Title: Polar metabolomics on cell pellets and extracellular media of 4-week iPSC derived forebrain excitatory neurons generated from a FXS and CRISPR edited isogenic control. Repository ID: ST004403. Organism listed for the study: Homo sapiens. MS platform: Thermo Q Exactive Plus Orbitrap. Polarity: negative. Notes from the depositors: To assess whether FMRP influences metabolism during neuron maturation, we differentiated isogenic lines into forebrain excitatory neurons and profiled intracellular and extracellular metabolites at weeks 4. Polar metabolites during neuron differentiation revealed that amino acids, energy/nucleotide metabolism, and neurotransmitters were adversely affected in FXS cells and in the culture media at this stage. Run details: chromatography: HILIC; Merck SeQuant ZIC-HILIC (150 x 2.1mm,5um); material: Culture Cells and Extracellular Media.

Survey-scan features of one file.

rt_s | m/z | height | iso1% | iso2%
315 | 97.003 | 9.1e4 | - | -
315 | 230.068 | 8.7e4 | - | -
315 | 219.088 | 8.6e4 | - | -
315 | 131.043 | 8.5e4 | - | -
315 | 189.041 | 8.2e4 | - | -
315 | 121.059 | 8.2e4 | - | -
315 | 119.035 | 8.1e4 | - | -
315 | 126.030 | 8.0e4 | - | -
315 | 264.101 | 7.8e4 | - | -
315 | 149.071 | 7.7e4 | - | -
316 | 155.035 | 1.6e5 | - | -
316 | 147.030 | 1.5e5 | - | -
316 | 142.040 | 1.5e5 | - | -
316 | 159.030 | 1.5e5 | - | -
316 | 219.077 | 1.5e5 | - | -
316 | 137.046 | 8.6e4 | - | -
318 | 322.069 | 6.7e5 | 9 | 6
318 | 137.103 | 3.2e5 | - | -
318 | 209.949 | 2.7e5 | - | -
318 | 390.169 | 9.5e4 | - | -
318 | 299.066 | 1.8e5 | - | -
319 | 489.035 | 1.3e5 | 22 | -
319 | 519.155 | 1.2e5 | - | -
319 | 172.051 | 1.1e5 | - | -
319 | 176.057 | 9.5e4 | - | -
319 | 170.046 | 8.0e4 | - | -
319 | 228.089 | 1.9e5 | - | -
319 | 230.105 | 1.3e5 | - | -
319 | 241.084 | 1.2e5 | - | -
319 | 257.116 | 9.3e4 | - | -
319 | 251.105 | 9.2e4 | - | -
319 | 269.116 | 7.9e4 | - | -
321 | 117.019 | 1.4e5 | - | -
321 | 255.100 | 1.3e5 | - | -
321 | 252.100 | 1.1e5 | - | -
321 | 115.029 | 1.0e5 | - | -
321 | 735.272 | 1.0e5 | - | -
321 | 226.073 | 1.0e5 | - | -
321 | 213.078 | 1.0e5 | - | -
321 | 213.186 | 9.2e4 | - | -
321 | 106.048 | 8.2e4 | - | -
321 | 419.043 | 1.7e5 | 23 | -
322 | 513.147 | 1.5e5 | - | -
323 | 237.064 | 3.1e5 | - | -
323 | 480.214 | 8.1e4 | - | -
325 | 93.970 | 8.0e4 | - | -
326 | 237.211 | 3.8e5 | - | -
328 | 237.050 | 2.7e5 | - | -
328 | 277.071 | 1.0e5 | - | -
328 | 158.126 | 7.8e4 | - | -
328 | 237.149 | 8.2e4 | - | -
329 | 299.092 | 4.1e5 | - | -
329 | 143.070 | 1.4e5 | - | -
329 | 237.068 | 4.4e5 | - | -
330 | 236.971 | 5.9e5 | - | -
330 | 80.964 | 4.7e5 | - | -
330 | 237.057 | 3.7e5 | - | -
330 | 130.078 | 1.6e5 | - | -
330 | 157.086 | 1.4e5 | - | -
330 | 275.048 | 1.4e5 | - | -
330 | 106.041 | 1.1e5 | - | -
330 | 137.071 | 9.2e4 | - | -
332 | 237.072 | 6.7e5 | - | -
332 | 121.028 | 4.3e5 | - | -
332 | 102.055 | 1.7e5 | - | -
332 | 185.111 | 9.0e4 | - | -
333 | 93.970 | 2.5e5 | - | -
333 | 713.291 | 1.9e5 | - | -
333 | 240.084 | 1.8e5 | - | -
333 | 97.044 | 1.4e5 | - | -
335 | 187.062 | 6.7e5 | - | -
335 | 202.073 | 6.6e5 | - | -
335 | 160.051 | 5.7e5 | - | -
335 | 190.073 | 4.3e5 | - | -
335 | 210.078 | 4.1e5 | - | -
335 | 152.045 | 4.0e5 | - | -
335 | 201.078 | 3.7e5 | - | -
335 | 146.035 | 3.5e5 | - | -
335 | 165.077 | 3.1e5 | - | -
335 | 128.071 | 2.9e5 | - | -
335 | 164.082 | 2.9e5 | - | -
335 | 158.035 | 2.4e5 | - | -
335 | 191.057 | 2.2e5 | - | -
335 | 269.081 | 1.8e5 | - | -
335 | 246.099 | 1.5e5 | - | -
335 | 165.074 | 1.4e5 | - | -
335 | 97.045 | 1.4e5 | - | -
335 | 479.182 | 9.4e4 | - | -
335 | 225.089 | 3.5e5 | - | -
335 | 223.073 | 2.0e5 | - | -
335 | 473.175 | 1.7e5 | - | -
336 | 189.077 | 7.2e5 | - | -
336 | 133.040 | 5.8e5 | - | -
336 | 172.062 | 5.8e5 | - | -
336 | 213.089 | 5.6e5 | - | -
336 | 93.008 | 4.9e5 | - | -
336 | 216.089 | 4.8e5 | - | -
336 | 214.073 | 4.5e5 | - | -
336 | 184.062 | 4.5e5 | - | -
336 | 158.046 | 4.4e5 | - | -
336 | 212.094 | 4.3e5 | - | -
336 | 228.089 | 4.0e5 | - | -
336 | 237.053 | 3.8e5 | - | -
336 | 183.067 | 3.7e5 | - | -
336 | 89.013 | 3.6e5 | - | -
336 | 253.086 | 3.5e5 | - | -
336 | 158.071 | 3.4e5 | - | -
336 | 188.057 | 3.1e5 | - | -
336 | 251.071 | 3.1e5 | - | -
336 | 117.019 | 3.1e5 | - | -
336 | 79.953 | 3.0e5 | - | -
336 | 243.100 | 2.6e5 | - | -
336 | 229.084 | 2.4e5 | - | -
336 | 188.093 | 2.4e5 | - | -
336 | 193.065 | 2.3e5 | - | -
336 | 251.105 | 2.2e5 | - | -
336 | 267.100 | 1.8e5 | - | -
336 | 149.054 | 1.5e5 | - | -
336 | 215.094 | 1.3e5 | - | -
336 | 81.950 | 1.0e5 | - | -
338 | 475.163 | 2.7e5 | - | -
339 | 131.083 | 5.1e5 | - | -
340 | 130.077 | 4.7e5 | - | -
340 | 130.097 | 3.9e5 | - | -
340 | 237.206 | 1.9e5 | - | -
340 | 260.077 | 1.1e5 | - | -
340 | 253.217 | 1.0e5 | - | -
342 | 257.115 | 1.7e5 | - | -
342 | 251.070 | 1.0e5 | - | -
342 | 296.127 | 8.9e4 | - | -
343 | 517.227 | 1.1e5 | - | -
343 | 248.079 | 9.2e4 | - | -
345 | 119.024 | 7.3e5 | - | -
345 | 108.055 | 7.1e5 | - | -
345 | 133.040 | 6.9e5 | - | -
345 | 190.073 | 6.8e5 | - | -
345 | 114.018 | 6.7e5 | - | -
345 | 184.062 | 6.5e5 | - | -
345 | 134.071 | 6.5e5 | - | -
345 | 166.061 | 6.1e5 | - | -
345 | 158.046 | 6.1e5 | - | -
345 | 150.030 | 6.0e5 | - | -
345 | 111.019 | 6.0e5 | - | -
345 | 96.055 | 6.0e5 | - | -
345 | 161.082 | 5.9e5 | - | -
345 | 94.003 | 5.8e5 | - | -
345 | 225.089 | 5.5e5 | - | -
345 | 135.030 | 5.4e5 | - | -
345 | 191.057 | 5.3e5 | - | -
345 | 152.046 | 5.3e5 | - | -
345 | 100.039 | 5.1e5 | - | -
345 | 123.019 | 5.0e5 | - | -
345 | 138.030 | 4.9e5 | - | -
345 | 228.089 | 4.9e5 | - | -
345 | 117.019 | 4.5e5 | - | -
345 | 139.050 | 4.4e5 | - | -
345 | 96.008 | 4.3e5 | - | -
345 | 135.067 | 4.0e5 | - | -
345 | 120.019 | 3.7e5 | - | -
345 | 132.019 | 3.6e5 | - | -
345 | 140.045 | 3.4e5 | - | -
345 | 104.024 | 3.4e5 | - | -
345 | 98.035 | 3.2e5 | - | -
345 | 135.019 | 3.2e5 | - | -
345 | 230.104 | 3.2e5 | - | -
345 | 255.100 | 3.0e5 | - | -
345 | 176.046 | 3.0e5 | - | -
345 | 243.100 | 3.0e5 | - | -
345 | 188.093 | 3.0e5 | - | -
345 | 199.062 | 3.0e5 | - | -
345 | 151.062 | 2.9e5 | - | -
345 | 177.041 | 2.9e5 | - | -
345 | 97.003 | 2.6e5 | - | -
345 | 242.105 | 2.6e5 | - | -
345 | 137.046 | 2.5e5 | - | -
345 | 149.035 | 2.5e5 | - | -
345 | 218.104 | 2.4e5 | - | -
345 | 180.077 | 2.4e5 | - | -
345 | 115.050 | 2.4e5 | - | -
345 | 162.030 | 2.3e5 | - | -
345 | 172.070 | 2.3e5 | - | -
345 | 227.105 | 2.3e5 | - | -
345 | 224.094 | 2.2e5 | - | -
345 | 155.045 | 2.2e5 | - | -
345 | 141.066 | 2.2e5 | - | -
345 | 79.029 | 2.2e5 | - | -
345 | 207.088 | 2.1e5 | - | -
345 | 252.100 | 2.1e5 | - | -
345 | 73.016 | 2.1e5 | - | -
345 | 141.030 | 2.0e5 | - | -
345 | 94.040 | 2.0e5 | - | -
345 | 100.003 | 2.0e5 | - | -
345 | 267.100 | 1.9e5 | - | -
345 | 153.030 | 1.9e5 | - | -
345 | 226.073 | 1.9e5 | - | -
345 | 116.034 | 1.8e5 | - | -
345 | 269.116 | 1.8e5 | - | -
345 | 219.088 | 1.8e5 | - | -
345 | 236.971 | 1.8e5 | - | -
345 | 84.019 | 1.7e5 | - | -
345 | 230.068 | 1.7e5 | - | -
345 | 182.056 | 1.7e5 | - | -
345 | 266.116 | 1.6e5 | - | -
345 | 125.071 | 1.5e5 | - | -
345 | 176.065 | 1.5e5 | - | -
345 | 126.019 | 1.4e5 | - | -
345 | 168.077 | 1.4e5 | - | -
345 | 72.008 | 1.4e5 | - | -
345 | 149.082 | 1.4e5 | - | -
345 | 735.273 | 1.3e5 | - | -
345 | 282.111 | 1.3e5 | - | -
345 | 178.073 | 1.2e5 | - | -
345 | 199.098 | 1.2e5 | - | -
345 | 126.055 | 1.2e5 | - | -
345 | 271.095 | 1.1e5 | - | -
345 | 226.084 | 1.1e5 | - | -
345 | 259.095 | 1.0e5 | - | -
345 | 283.132 | 9.2e4 | - | -
345 | 280.096 | 8.6e4 | - | -
345 | 147.075 | 8.4e4 | - | -
345 | 278.125 | 8.4e4 | - | -
345 | 269.081 | 8.1e4 | - | -
345 | 279.100 | 7.6e4 | - | -
346 | 516.224 | 3.5e5 | - | -
346 | 458.201 | 2.5e5 | 19 | -
346 | 142.065 | 1.8e5 | - | -
346 | 757.254 | 1.2e5 | - | -
347 | 213.089 | 6.9e5 | - | -
347 | 160.051 | 6.8e5 | - | -
347 | 115.075 | 4.7e5 | - | -
347 | 108.038 | 4.6e5 | - | -
347 | 116.049 | 4.5e5 | - | -
347 | 200.094 | 4.5e5 | - | -
347 | 160.062 | 3.5e5 | - | -
347 | 169.051 | 3.2e5 | - | -
347 | 241.084 | 2.4e5 | - | -
347 | 217.073 | 2.3e5 | - | -
347 | 92.032 | 2.0e5 | - | -
347 | 150.039 | 2.0e5 | - | -
347 | 170.046 | 1.7e5 | - | -
347 | 215.094 | 1.7e5 | - | -
347 | 204.079 | 1.7e5 | - | -
347 | 164.065 | 1.5e5 | - | -
347 | 123.067 | 1.4e5 | - | -
347 | 214.110 | 1.3e5 | - | -
347 | 154.057 | 1.3e5 | - | -
347 | 268.095 | 1.2e5 | - | -
347 | 215.057 | 1.1e5 | - | -
347 | 135.011 | 1.0e5 | - | -
347 | 154.086 | 1.0e5 | - | -
347 | 153.066 | 1.0e5 | - | -
348 | 239.105 | 2.5e5 | - | -
348 | 419.043 | 2.1e5 | 19 | -
348 | 513.147 | 1.8e5 | 21 | 17
349 | 146.035 | 7.3e5 | - | -
349 | 202.073 | 7.2e5 | - | -
349 | 116.024 | 6.5e5 | - | -
349 | 216.089 | 6.4e5 | - | -
349 | 161.046 | 6.2e5 | - | -
349 | 185.083 | 5.9e5 | - | -
349 | 164.046 | 5.8e5 | - | -
349 | 135.055 | 5.6e5 | - | -
349 | 214.073 | 5.3e5 | - | -
349 | 183.067 | 5.0e5 | - | -
349 | 165.077 | 5.0e5 | - | -
349 | 174.067 | 4.6e5 | - | -
349 | 119.060 | 4.5e5 | - | -
349 | 196.062 | 4.3e5 | - | -
349 | 164.082 | 4.2e5 | - | -
349 | 191.093 | 4.1e5 | - | -
349 | 117.020 | 4.1e5 | - | -
349 | 174.078 | 4.0e5 | - | -
349 | 188.057 | 3.9e5 | - | -
349 | 89.013 | 3.8e5 | - | -
349 | 156.056 | 3.8e5 | - | -
349 | 162.078 | 3.4e5 | - | -
349 | 176.082 | 3.4e5 | - | -
349 | 155.035 | 3.4e5 | - | -
349 | 205.073 | 3.3e5 | - | -
349 | 211.073 | 3.3e5 | - | -
349 | 199.073 | 3.3e5 | - | -
349 | 147.030 | 3.3e5 | - | -
349 | 159.030 | 3.2e5 | - | -
349 | 179.057 | 2.9e5 | - | -
349 | 158.035 | 2.9e5 | - | -
349 | 143.035 | 2.5e5 | - | -
349 | 117.045 | 2.5e5 | - | -
349 | 142.040 | 2.5e5 | - | -
349 | 185.046 | 2.3e5 | - | -
349 | 182.047 | 2.3e5 | - | -
349 | 172.051 | 2.3e5 | - | -
349 | 176.057 | 2.3e5 | - | -
349 | 232.084 | 2.2e5 | - | -
349 | 115.029 | 2.1e5 | - | -
349 | 190.062 | 2.0e5 | - | -
349 | 218.068 | 1.9e5 | - | -
349 | 201.089 | 1.8e5 | - | -
349 | 189.041 | 1.8e5 | - | -
349 | 123.030 | 1.8e5 | - | -
349 | 108.032 | 1.7e5 | - | -
349 | 212.057 | 1.6e5 | - | -
349 | 227.105 | 1.6e5 | - | -
349 | 278.116 | 1.5e5 | - | -
349 | 149.054 | 1.5e5 | - | -
349 | 206.068 | 1.3e5 | - | -
349 | 149.071 | 1.3e5 | - | -
349 | 242.115 | 1.2e5 | - | -
349 | 186.067 | 1.2e5 | - | -
349 | 253.121 | 1.1e5 | - | -
349 | 170.072 | 1.1e5 | - | -
349 | 195.067 | 1.0e5 | - | -
349 | 294.111 | 9.7e4 | - | -
349 | 270.111 | 9.7e4 | - | -
349 | 92.013 | 9.6e4 | - | -
349 | 213.186 | 9.4e4 | - | -
349 | 180.041 | 9.1e4 | - | -
349 | 205.109 | 9.0e4 | - | -
349 | 242.069 | 8.2e4 | - | -
349 | 285.111 | 7.8e4 | - | -
350 | 489.035 | 3.1e5 | 29 | 15
350 | 158.060 | 2.6e5 | - | -
350 | 407.173 | 1.0e5 | 14 | -
351 | 448.180 | 2.5e5 | - | -
352 | 414.171 | 1.2e5 | - | -
352 | 689.237 | 1.2e5 | 41 | -
353 | 225.064 | 6.4e5 | - | -
353 | 134.046 | 6.3e5 | - | -
353 | 429.155 | 4.4e5 | 25 | 4
353 | 322.069 | 2.5e5 | - | -
353 | 377.048 | 2.4e5 | 15 | -
353 | 264.100 | 1.1e5 | - | -
353 | 375.134 | 1.1e5 | - | -
353 | 322.009 | 9.9e4 | - | -
353 | 352.065 | 9.6e4 | - | -
353 | 451.137 | 9.2e4 | - | -
353 | 235.073 | 7.7e4 | - | -
356 | 93.045 | 3.5e5 | - | -
356 | 76.003 | 1.7e5 | - | -
356 | 126.030 | 1.0e5 | - | -
356 | 84.019 | 9.0e4 | - | -
356 | 222.078 | 8.9e4 | - | -
356 | 168.041 | 8.8e4 | - | -
357 | 106.980 | 2.7e5 | - | -
357 | 117.020 | 2.4e5 | - | -
357 | 203.092 | 2.3e5 | - | -
357 | 265.057 | 2.0e5 | - | -
357 | 124.059 | 9.7e4 | - | -
357 | 220.084 | 9.3e4 | - | -
357 | 181.051 | 8.5e4 | - | -
357 | 119.035 | 8.4e4 | - | -
357 | 215.068 | 8.0e4 | - | -
359 | 144.045 | 3.1e5 | - | -
359 | 299.066 | 1.2e5 | - | -
360 | 97.003 | 9.3e4 | - | -
360 | 331.029 | 8.3e4 | - | -
363 | 130.082 | 1.1e5 | - | -
365 | 194.905 | 9.2e4 | - | -
368 | 130.040 | 6.4e5 | - | -
368 | 100.984 | 1.6e5 | - | -
368 | 116.927 | 1.3e5 | - | -
369 | 128.901 | 2.1e5 | - | -
369 | 126.902 | 1.8e5 | - | -
369 | 80.010 | 9.4e4 | - | -
369 | 206.046 | 8.9e4 | - | -
369 | 74.992 | 8.8e4 | - | -
370 | 122.967 | 1.2e5 | - | -
372 | 130.040 | 7.2e5 | - | -
373 | 162.959 | 2.7e5 | - | -
373 | 151.025 | 8.4e4 | - | -
375 | 228.932 | 1.5e5 | - | -
378 | 94.003 | 2.1e5 | - | -
378 | 258.921 | 1.0e5 | - | -
378 | 90.970 | 9.2e4 | - | -
379 | 76.003 | 1.5e5 | - | -
379 | 212.075 | 1.2e5 | - | -
379 | 220.084 | 1.0e5 | - | -
379 | 108.032 | 8.9e4 | - | -
379 | 127.075 | 8.1e4 | - | -
379 | 215.057 | 8.0e4 | - | -
381 | 173.957 | 2.9e5 | - | -
381 | 123.044 | 9.4e4 | - | -
381 | 96.968 | 7.7e4 | - | -
382 | 325.185 | 4.5e5 | 19 | -
382 | 174.954 | 1.7e5 | - | -
382 | 312.173 | 9.4e4 | - | -
382 | 295.125 | 8.6e4 | - | -
382 | 256.024 | 8.5e4 | - | -
383 | 255.133 | 6.9e5 | 14 | -
383 | 156.063 | 2.6e5 | - | -
383 | 116.030 | 2.1e5 | - | -
383 | 118.077 | 1.4e5 | - | -
383 | 194.939 | 1.2e5 | - | -
383 | 117.076 | 9.4e4 | - | -
383 | 174.030 | 9.2e4 | - | -
383 | 117.077 | 9.0e4 | - | -
383 | 286.912 | 7.8e4 | - | -
385 | 311.169 | 4.0e5 | - | -
385 | 232.925 | 3.2e5 | - | -
385 | 265.148 | 2.5e5 | - | -
385 | 290.037 | 2.4e5 | - | -
